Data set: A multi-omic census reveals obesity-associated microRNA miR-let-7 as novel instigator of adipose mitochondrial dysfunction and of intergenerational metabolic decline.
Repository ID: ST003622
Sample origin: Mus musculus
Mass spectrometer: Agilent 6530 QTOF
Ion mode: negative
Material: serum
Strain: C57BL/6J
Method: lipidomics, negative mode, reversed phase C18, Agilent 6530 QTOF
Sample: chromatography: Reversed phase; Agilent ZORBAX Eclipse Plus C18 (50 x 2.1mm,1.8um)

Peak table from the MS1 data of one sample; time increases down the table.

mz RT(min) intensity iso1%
1281.704 6.70 1.2e3 63
447.034 6.70 1.2e3 -
283.035 6.70 2.0e3 -
915.665 6.70 1.5e3 -
792.860 6.70 1.2e3 -
833.640 6.70 1.2e3 -
1119.702 6.70 1.1e3 49
341.115 6.71 2.3e3 -
179.057 6.71 2.0e3 -
626.567 6.71 1.9e3 56
888.677 6.71 1.6e3 -
297.088 6.71 1.3e3 -
788.561 6.72 1.4e3 57
1200.708 6.72 1.4e3 -
916.691 6.72 1.4e3 -
482.151 6.72 1.3e3 -
819.588 6.72 1.1e3 -
217.121 6.73 2.0e3 -
382.012 6.73 1.3e3 -
219.009 6.73 1.1e3 -
650.571 6.74 3.2e3 50
908.653 6.74 2.9e3 73
940.670 6.74 2.6e3 -
884.676 6.74 1.8e3 -
870.637 6.74 1.1e3 -
936.675 6.75 2.5e3 71
341.111 6.75 2.5e3 -
886.693 6.75 2.4e3 66
150.999 6.75 1.7e3 -
834.618 6.75 1.2e3 -
889.679 6.75 1.1e3 -
337.233 6.75 1.8e3 -
889.669 6.75 1.1e3 -
862.653 6.76 2.3e3 72
221.004 6.76 1.4e3 -
764.559 6.76 1.3e3 -
916.700 6.76 1.2e3 54
810.566 6.76 1.1e3 58
968.700 6.77 1.9e3 72
856.678 6.77 1.8e3 -
423.138 6.77 1.7e3 -
868.633 6.77 1.4e3 -
234.976 6.77 1.4e3 -
842.650 6.78 1.5e3 -
858.559 6.78 1.2e3 -
1171.745 6.78 1.2e3 -
610.577 6.79 2.1e3 44
724.572 6.79 1.9e3 60
101.000 6.79 1.9e3 -
760.565 6.79 1.6e3 47
667.602 6.80 1.5e3 -
912.662 6.80 1.4e3 61
158.938 6.80 1.1e3 -
197.963 6.80 1.5e3 -
202.033 6.80 1.1e3 -
790.574 6.81 1.8e3 65
233.030 6.81 1.6e3 -
876.659 6.81 1.5e3 -
422.132 6.82 2.7e3 -
291.199 6.82 2.2e3 -
666.602 6.82 2.2e3 -
269.245 6.82 1.5e3 -
640.584 6.82 1.5e3 51
780.605 6.82 1.4e3 -
677.585 6.83 2.1e3 -
217.122 6.83 2.0e3 -
812.581 6.84 1.8e3 -
766.574 6.84 1.6e3 56
477.391 6.84 1.5e3 -
444.983 6.84 1.2e3 -
487.376 6.84 1.1e3 -
113.072 6.85 2.5e3 -
101.004 6.85 1.9e3 -
375.174 6.85 1.4e3 -
311.168 6.85 1.4e3 -
818.600 6.85 1.2e3 -
169.063 6.85 1.1e3 -
160.974 6.85 1.1e3 -
499.171 6.85 2.1e3 -
638.573 6.85 2.1e3 54
376.102 6.85 2.0e3 -
652.550 6.85 1.4e3 47
421.156 6.86 2.7e3 -
253.036 6.87 1.3e3 -
212.101 6.87 1.3e3 -
283.038 6.88 1.6e3 -
423.145 6.88 1.3e3 -
695.535 6.89 3.0e3 -
353.205 6.89 1.8e3 -
269.087 6.89 1.7e3 -
203.031 6.89 1.3e3 -
623.572 6.90 1.6e3 58
297.083 6.90 1.3e3 -
134.047 6.90 1.3e3 -
240.102 6.90 1.1e3 -
219.006 6.90 1.6e3 -
956.665 6.90 1.5e3 62
340.123 6.90 1.4e3 -
696.606 6.91 2.4e3 52
636.593 6.91 1.5e3 48
253.034 6.91 1.4e3 -
750.582 6.91 1.3e3 -
454.118 6.91 1.2e3 -
225.013 6.92 1.5e3 -
337.231 6.93 1.8e3 -
171.097 6.94 1.1e3 -
283.034 6.94 1.7e3 -
221.000 6.95 1.4e3 -
941.689 6.96 3.2e3 -
900.653 6.96 2.1e3 -
822.636 6.96 1.9e3 -
1023.697 6.96 1.4e3 67
865.654 6.98 3.0e3 -
664.588 6.98 2.0e3 54
882.661 6.99 2.3e3 -
910.659 6.99 2.1e3 75
155.002 6.99 1.9e3 -
841.635 6.99 1.6e3 -
873.012 6.99 1.1e3 -
613.005 6.99 1.1e3 -
223.180 6.99 1.1e3 -
906.668 6.99 1.7e3 -
946.652 6.99 1.4e3 67
940.649 6.99 1.4e3 -
217.122 7.00 2.1e3 -
1006.679 7.00 1.5e3 -
901.663 7.00 1.3e3 -
403.004 7.00 1.2e3 -
850.651 7.01 1.9e3 53
225.017 7.01 1.3e3 -
856.675 7.04 1.3e3 -
155.028 7.04 1.3e3 -
966.641 7.04 1.2e3 68
269.093 7.05 1.6e3 -
884.579 7.07 2.6e3 56
754.574 7.07 2.5e3 51
867.649 7.07 1.8e3 -
422.138 7.07 1.5e3 -
181.070 7.07 1.2e3 -
1032.691 7.07 1.1e3 -
812.663 7.08 3.2e3 52
721.544 7.09 2.6e3 41
283.039 7.09 1.5e3 -
702.582 7.09 1.2e3 -
768.595 7.09 1.1e3 -
861.583 7.09 1.6e3 -
722.543 7.09 1.2e3 -
297.082 7.09 1.1e3 -
701.538 7.10 1.4e3 -
883.667 7.10 1.2e3 -
284.267 7.10 1.1e3 -
155.003 7.11 1.9e3 -
701.530 7.11 1.3e3 -
860.577 7.12 2.7e3 -
717.594 7.12 1.3e3 68
880.664 7.13 2.0e3 -
283.034 7.13 1.6e3 -
138.021 7.13 1.5e3 -
362.982 7.13 1.4e3 -
158.937 7.13 1.2e3 -
926.685 7.14 2.4e3 -
716.595 7.14 1.6e3 -
253.031 7.14 1.4e3 -
838.596 7.14 1.2e3 -
423.147 7.14 1.1e3 -
828.599 7.14 2.2e3 -
794.615 7.14 1.9e3 57
409.403 7.14 1.4e3 -
1050.599 7.14 1.1e3 71
309.175 7.15 2.4e3 27
225.017 7.15 1.5e3 -
401.135 7.15 1.2e3 -
881.668 7.15 1.2e3 -
325.186 7.15 1.1e3 -
681.619 7.16 2.8e3 50
887.601 7.16 1.9e3 48
684.613 7.16 1.8e3 47
449.000 7.17 1.3e3 -
638.574 7.17 1.1e3 -
624.590 7.17 1.1e3 -
1197.759 7.18 1.4e3 80
220.999 7.18 1.4e3 -
631.547 7.18 1.1e3 -
706.561 7.18 3.3e3 46
944.599 7.18 1.5e3 61
592.566 7.19 2.5e3 51
337.226 7.19 1.2e3 -
530.999 7.19 1.1e3 -
682.606 7.20 2.1e3 43
656.571 7.20 1.7e3 -
340.125 7.20 1.7e3 -
864.614 7.20 1.3e3 -
202.029 7.20 1.1e3 -
430.155 7.20 1.1e3 -
690.590 7.20 1.1e3 64
403.003 7.21 1.3e3 -
397.226 7.21 1.2e3 -
221.003 7.22 1.3e3 -
700.588 7.22 1.3e3 -
280.980 7.22 1.2e3 -
101.002 7.23 2.2e3 -
174.003 7.23 1.8e3 -
830.613 7.23 1.2e3 -
447.036 7.23 1.2e3 -
100.999 7.23 1.8e3 -
269.089 7.23 1.5e3 -
401.134 7.23 1.3e3 -
888.608 7.23 1.1e3 -
710.628 7.24 2.2e3 46
572.431 7.25 1.9e3 47
283.031 7.25 1.7e3 -
375.178 7.25 1.5e3 -
171.097 7.25 1.4e3 -
223.180 7.26 1.2e3 -
113.072 7.27 2.5e3 -
447.029 7.27 1.3e3 -
202.034 7.27 1.3e3 -
223.140 7.28 2.1e3 -
203.026 7.28 1.4e3 -
253.035 7.28 1.4e3 -
708.609 7.29 3.0e3 52
449.002 7.29 1.5e3 -
1119.714 7.30 1.5e3 73
912.670 7.30 1.3e3 -
683.591 7.30 1.1e3 -
886.697 7.31 3.2e3 67
1037.713 7.31 2.7e3 62
664.589 7.31 1.8e3 -
916.706 7.31 1.3e3 76
918.718 7.31 1.1e3 60
475.209 7.31 1.1e3 -
619.585 7.32 2.2e3 -
269.089 7.32 1.5e3 -
878.670 7.32 1.4e3 70
697.545 7.33 2.8e3 46
181.070 7.33 1.7e3 -
233.029 7.33 1.5e3 -
970.713 7.33 1.5e3 -
864.662 7.34 2.2e3 47
352.213 7.34 1.4e3 -
940.695 7.34 1.4e3 59
288.018 7.34 1.4e3 -
195.084 7.34 1.3e3 -
849.661 7.34 1.2e3 -
217.122 7.36 2.3e3 -
253.030 7.36 1.5e3 -
352.216 7.36 1.3e3 -
403.008 7.36 1.2e3 -
956.976 7.37 1.6e3 -
283.035 7.38 2.0e3 -
240.095 7.38 1.2e3 -
782.620 7.38 1.9e3 64
353.209 7.38 1.5e3 -
485.009 7.38 1.3e3 -
422.135 7.39 2.1e3 -
305.165 7.40 1.3e3 -
375.182 7.41 1.1e3 -
827.680 7.42 2.7e3 -
454.118 7.42 1.1e3 -
212.099 7.42 1.1e3 -
221.000 7.43 1.8e3 -
737.592 7.43 1.6e3 -
657.562 7.43 2.0e3 -
195.088 7.43 1.2e3 -
375.176 7.44 1.2e3 -
401.135 7.45 1.3e3 -
422.132 7.46 2.1e3 -
754.631 7.46 1.3e3 -
248.961 7.47 2.9e3 -
101.003 7.47 2.5e3 -
695.636 7.47 1.9e3 -
150.999 7.47 1.4e3 -
730.616 7.47 1.2e3 -
447.029 7.47 1.1e3 -
636.593 7.47 1.1e3 -
155.002 7.47 2.1e3 -
531.002 7.47 1.2e3 -
253.030 7.47 1.2e3 -
505.000 7.47 1.1e3 -
321.002 7.48 1.4e3 -
684.610 7.49 1.5e3 -
644.592 7.50 3.4e3 58
723.564 7.50 3.2e3 -
335.035 7.50 1.3e3 -
840.615 7.50 1.3e3 -
287.995 7.50 1.3e3 -
722.568 7.50 1.1e3 -
160.062 7.50 1.1e3 -
690.604 7.51 1.1e3 -
707.598 7.52 3.4e3 -
734.622 7.52 1.8e3 -
352.211 7.52 1.3e3 -
652.595 7.53 1.3e3 -
202.032 7.53 1.2e3 -
754.651 7.54 2.2e3 -
422.133 7.54 1.9e3 -
297.083 7.54 1.3e3 -
485.013 7.54 1.2e3 -
720.578 7.55 1.9e3 63
280.981 7.55 1.4e3 -
253.030 7.55 1.4e3 -
234.976 7.55 1.3e3 -
440.997 7.55 1.2e3 -
606.583 7.56 1.8e3 -
710.628 7.56 1.6e3 55
825.610 7.56 1.3e3 -
403.004 7.56 1.2e3 -
225.010 7.56 1.1e3 -
531.001 7.56 1.1e3 -
784.651 7.57 1.4e3 50
651.604 7.57 1.2e3 -
755.657 7.57 1.1e3 -
146.970 7.57 1.1e3 -
269.092 7.57 1.3e3 -
337.232 7.57 1.2e3 -
824.609 7.58 2.3e3 -
780.617 7.58 1.7e3 -
423.420 7.62 2.6e3 38
809.629 7.62 1.1e3 -
307.028 7.62 1.4e3 -
670.578 7.63 2.1e3 46
746.596 7.63 2.0e3 -
632.597 7.63 1.7e3 51
747.587 7.63 1.3e3 -
325.184 7.63 1.2e3 -
871.947 7.63 1.1e3 -
522.999 7.63 1.1e3 -
901.716 7.64 2.6e3 44
808.629 7.64 2.1e3 -
810.982 7.64 1.3e3 -
695.603 7.65 2.4e3 -
892.685 7.65 2.1e3 57
696.613 7.65 1.7e3 -
869.666 7.65 1.4e3 -
856.687 7.66 2.5e3 -
873.021 7.66 1.3e3 -
423.143 7.66 1.2e3 -
842.700 7.66 1.1e3 -
930.725 7.67 2.3e3 83
283.031 7.69 1.9e3 -
321.000 7.69 1.6e3 -
159.078 7.69 1.4e3 -
340.126 7.70 1.3e3 -
441.000 7.70 1.3e3 -
155.005 7.71 2.2e3 -
101.000 7.71 1.9e3 -
530.999 7.71 1.5e3 -
965.999 7.71 1.2e3 -
960.741 7.72 3.2e3 66
422.134 7.72 2.1e3 -
552.036 7.72 1.1e3 -
197.963 7.72 1.6e3 -
335.035 7.72 1.3e3 -
367.002 7.72 1.3e3 -
253.034 7.73 1.4e3 -
195.086 7.73 1.2e3 -
806.611 7.74 1.1e3 69
98.941 7.75 1.1e3 -
668.598 7.76 2.5e3 52
746.616 7.76 1.7e3 44
269.090 7.76 1.6e3 -
130.944 7.76 1.5e3 -
340.129 7.76 1.2e3 -
220.999 7.76 1.7e3 -
796.629 7.76 1.5e3 -
225.019 7.76 1.4e3 -
822.646 7.77 1.7e3 51
745.629 7.77 1.5e3 -
567.009 7.77 1.3e3 -
768.648 7.77 1.2e3 -
352.213 7.77 1.2e3 -
772.660 7.77 1.2e3 58
240.978 7.77 1.2e3 -
225.014 7.77 1.2e3 -
421.157 7.79 2.1e3 -
744.629 7.79 1.9e3 -
715.624 7.80 2.7e3 62
718.613 7.80 1.9e3 -
160.975 7.80 1.7e3 -
337.229 7.80 1.6e3 -
288.017 7.80 1.3e3 -
202.034 7.80 1.2e3 -
157.084 7.80 1.1e3 -
321.001 7.81 1.9e3 -
832.624 7.81 1.5e3 -
650.607 7.81 1.3e3 -
155.027 7.81 1.2e3 -
1010.758 7.81 3.0e3 70
277.185 7.81 2.0e3 -
203.027 7.81 1.4e3 -
742.648 7.82 1.8e3 56
319.230 7.82 1.1e3 -
305.213 7.83 2.3e3 -
209.005 7.83 2.3e3 -
219.006 7.83 1.5e3 -
311.170 7.83 1.4e3 -
375.179 7.84 1.2e3 -
269.246 7.84 1.2e3 -
337.232 7.85 1.6e3 -
284.268 7.86 1.1e3 -
